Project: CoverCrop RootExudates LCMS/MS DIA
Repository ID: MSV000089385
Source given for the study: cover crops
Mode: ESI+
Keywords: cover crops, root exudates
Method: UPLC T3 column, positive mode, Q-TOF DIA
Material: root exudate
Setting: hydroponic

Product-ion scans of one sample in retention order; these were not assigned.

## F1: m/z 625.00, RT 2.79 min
s, 20-100%: 70.0655, 115.0545, 138.0556, 142.0653, 144.0808, 148.0400, 170.0609, 175.1189, 200.0716, 246.0777, 261.1314, 273.0948, 305.1255, 426.1963 | m, 5-20%: 116.0697, 143.0735, 169.0775, 174.0561

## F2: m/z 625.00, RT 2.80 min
s, 20-100%: 115.0546, 144.0811, 148.0406, 175.1194, 200.0712, 246.0774, 261.1313, 273.0949, 275.1097, 305.1251, 426.1960 | m, 5-20%: 70.0654, 99.0083, 120.0808, 138.0555, 170.0612, 174.0563, 425.2029

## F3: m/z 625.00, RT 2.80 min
s, 20-100%: 115.0544, 144.0811, 175.1196, 200.0716, 246.0773, 261.1319, 273.0949, 275.1106, 305.1253, 426.1959 | m, 5-20%: 70.0654, 99.0078, 120.0815, 138.0555, 148.0400, 174.0555, 425.2043, 427.1985

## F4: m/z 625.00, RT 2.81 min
s, 20-100%: 115.0544, 144.0808, 175.1189, 200.0709, 246.0775, 261.1315, 273.0948, 275.1104, 305.1250, 426.1952 | m, 5-20%: 70.0652, 99.0078, 120.0813, 143.0734, 148.0401, 174.0562, 217.1015, 279.0947

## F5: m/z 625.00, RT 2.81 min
s, 20-100%: 115.0546, 144.0808, 175.1191, 200.0709, 246.0770, 261.1317, 273.0950, 275.1104, 305.1248, 426.1959 | m, 5-20%: 70.0653, 99.0080, 136.0631, 143.0731, 148.0403, 174.0554, 251.0919, 262.1350

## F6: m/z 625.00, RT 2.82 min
s, 20-100%: 115.0546, 144.0809, 175.1192, 200.0710, 246.0779, 261.1317, 273.0953, 275.1101, 305.1256 | m, 5-20%: 70.0657, 99.0082, 136.0657, 148.0401, 174.0562, 245.0934, 251.0924, 262.1360, 426.1975

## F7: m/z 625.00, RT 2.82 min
s, 20-100%: 144.0809, 175.1192, 200.0713, 246.0773, 261.1318, 273.0952, 305.1256 | m, 5-20%: 70.0654, 91.0546, 115.0544, 123.0815, 136.0759, 148.0399, 174.0560, 245.0928, 251.0925, 262.1357, 395.1933

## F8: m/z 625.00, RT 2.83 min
s, 20-100%: 144.0806, 175.1190, 200.0711, 246.0774, 261.1314, 273.0952, 305.1251 | m, 5-20%: 70.0658, 91.0545, 115.0549, 123.0815, 136.0752, 148.0401, 174.0559, 245.0930, 251.0926, 262.1357, 395.1926

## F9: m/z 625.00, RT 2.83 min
s, 20-100%: 144.0807, 200.0709, 261.1312, 305.1251 | m, 5-20%: 70.0655, 91.0546, 115.0542, 123.0807, 136.0745, 143.0732, 148.0401, 174.0552, 175.1190, 246.0770, 251.0920, 262.1354, 273.0950, 395.1933

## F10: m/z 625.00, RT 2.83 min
s, 20-100%: 144.0810, 261.1315, 305.1254 | m, 5-20%: 115.0546, 123.0813, 143.0737, 148.0406, 174.0560, 175.1191, 177.0555, 200.0711, 207.0657, 246.0777, 251.0921, 262.1354, 273.0952, 381.2121, 395.1927

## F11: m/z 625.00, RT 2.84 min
s, 20-100%: 144.0808, 261.1313 | m, 5-20%: 115.0546, 123.0812, 143.0732, 148.0403, 175.1191, 177.0558, 200.0711, 207.0654, 246.0779, 251.0927, 262.1352, 273.0944, 305.1255, 381.2118, 395.1928, 521.2614

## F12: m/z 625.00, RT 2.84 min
s, 20-100%: 144.0806, 261.1310, 305.1245, 381.2121 | m, 5-20%: 115.0542, 127.0542, 128.0530, 143.0729, 175.1187, 177.0553, 200.0709, 219.0662, 246.0766, 251.0914, 262.1341, 273.0944, 395.1922, 521.2602
